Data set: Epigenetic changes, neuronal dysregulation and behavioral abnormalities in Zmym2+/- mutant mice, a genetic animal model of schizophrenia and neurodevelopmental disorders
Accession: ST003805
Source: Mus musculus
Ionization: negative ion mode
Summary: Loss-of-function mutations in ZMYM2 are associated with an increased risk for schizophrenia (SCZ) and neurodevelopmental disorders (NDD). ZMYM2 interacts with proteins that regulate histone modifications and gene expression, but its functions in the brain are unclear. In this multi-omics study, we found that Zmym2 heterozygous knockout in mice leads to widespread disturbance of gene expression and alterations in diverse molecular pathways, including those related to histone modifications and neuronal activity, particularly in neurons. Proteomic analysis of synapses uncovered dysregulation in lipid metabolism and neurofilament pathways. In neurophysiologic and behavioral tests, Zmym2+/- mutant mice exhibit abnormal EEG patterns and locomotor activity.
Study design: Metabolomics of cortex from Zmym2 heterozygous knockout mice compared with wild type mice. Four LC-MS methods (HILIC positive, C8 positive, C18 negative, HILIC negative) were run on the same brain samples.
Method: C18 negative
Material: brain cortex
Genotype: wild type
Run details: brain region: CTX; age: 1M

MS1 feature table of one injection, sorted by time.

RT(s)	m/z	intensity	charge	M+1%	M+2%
44	239.016	5.7e5	-	-	-
44	260.088	5.4e5	-	-	-
44	219.062	5.2e5	-	-	-
44	794.209	4.8e5	-	-	-
44	470.130	4.8e5	-	-	-
44	326.109	4.5e5	-	-	-
44	488.161	4.5e5	-	-	-
44	403.148	4.3e5	-	-	-
44	252.065	4.2e5	-	-	-
44	145.810	4.0e5	-	-	-
44	460.181	3.8e5	-	-	-
44	396.095	3.4e5	-	-	-
44	381.109	2.1e6	-	-	-
44	147.043	1.7e6	-	-	-
44	448.092	1.7e6	-	-	-
44	226.064	1.6e6	1	22	-
44	563.156	1.6e6	-	-	-
44	293.098	1.0e6	-	-	-
44	270.076	1.0e6	-	-	-
44	652.179	9.8e5	-	-	-
44	694.226	9.3e5	-	-	-
44	304.070	7.8e5	-	-	-
44	507.148	7.2e5	-	-	-
44	459.139	7.1e5	-	-	-
44	181.028	6.6e5	-	-	-
44	180.059	6.5e5	-	-	-
44	642.230	5.7e5	-	-	-
44	783.249	5.6e5	-	-	-
44	405.040	4.9e5	-	-	-
44	368.058	4.5e5	-	-	-
44	146.283	4.4e5	-	-	-
44	339.062	4.2e5	-	-	-
44	103.003	3.5e5	-	-	-
44	466.122	2.5e6	1	21	-
44	380.091	2.2e6	-	-	-
44	646.123	2.1e6	-	-	-
44	106.981	1.3e6	-	-	-
44	777.194	8.9e5	-	-	-
44	160.061	8.6e5	-	-	-
44	521.109	7.8e5	-	-	-
44	615.152	7.3e5	-	-	-
44	819.240	7.0e5	-	-	-
44	251.025	6.5e5	-	-	-
44	740.167	6.4e5	-	-	-
44	394.102	6.3e5	-	-	-
44	704.175	6.2e5	-	-	-
44	829.191	5.1e5	-	-	-
44	302.073	5.0e5	-	-	-
44	288.083	4.6e5	-	-	-
44	358.032	4.0e5	-	-	-
45	771.138	1.5e6	-	-	-
45	761.189	1.4e6	-	-	-
45	813.186	1.4e6	1	27	-
45	386.130	9.8e5	-	-	-
45	390.040	6.9e5	-	-	-
45	698.120	6.5e5	-	-	-
45	286.060	4.5e5	-	-	-
45	149.009	4.4e5	-	-	-
45	115.040	3.6e5	-	-	-
45	557.101	2.8e6	1	22	-
45	603.071	6.0e5	-	-	-
45	461.008	5.3e5	-	-	-
45	656.073	3.4e5	-	-	-
45	312.093	3.4e5	-	-	-
45	125.004	2.1e6	-	-	-
45	274.104	2.0e6	-	-	-
45	372.114	8.2e5	-	-	-
45	114.056	8.0e5	-	-	-
45	346.986	7.9e5	-	-	-
45	250.020	6.1e5	-	-	-
45	737.161	5.6e5	-	-	-
45	181.071	5.1e5	-	-	-
45	81.953	4.7e5	-	-	-
45	132.234	4.4e5	-	-	-
45	773.137	3.9e5	-	-	-
45	131.828	3.7e5	-	-	-
45	185.056	3.6e5	-	-	-
45	245.971	3.6e5	-	-	-
45	399.118	2.5e6	-	-	-
45	515.054	2.4e6	-	-	-
45	640.068	2.3e6	1	14	-
45	807.131	2.3e6	1	28	27
45	433.090	1.9e6	-	-	-
45	116.072	1.7e6	-	-	-
45	133.027	1.7e6	-	-	-
45	434.082	1.4e6	-	-	-
45	130.998	8.6e5	-	-	-
45	345.096	7.2e5	-	-	-
45	283.078	5.8e5	-	-	-
45	385.103	4.1e5	-	-	-
46	765.084	2.2e6	1	26	28
46	257.044	1.9e6	-	-	-
46	550.094	1.2e6	-	-	-
46	265.067	9.5e5	-	-	-
46	146.065	7.9e5	-	-	-
46	335.994	4.6e5	-	-	-
46	168.981	4.4e5	-	-	-
46	823.136	3.3e5	-	-	-
46	430.953	2.1e6	-	-	-
46	613.138	2.0e6	-	-	-
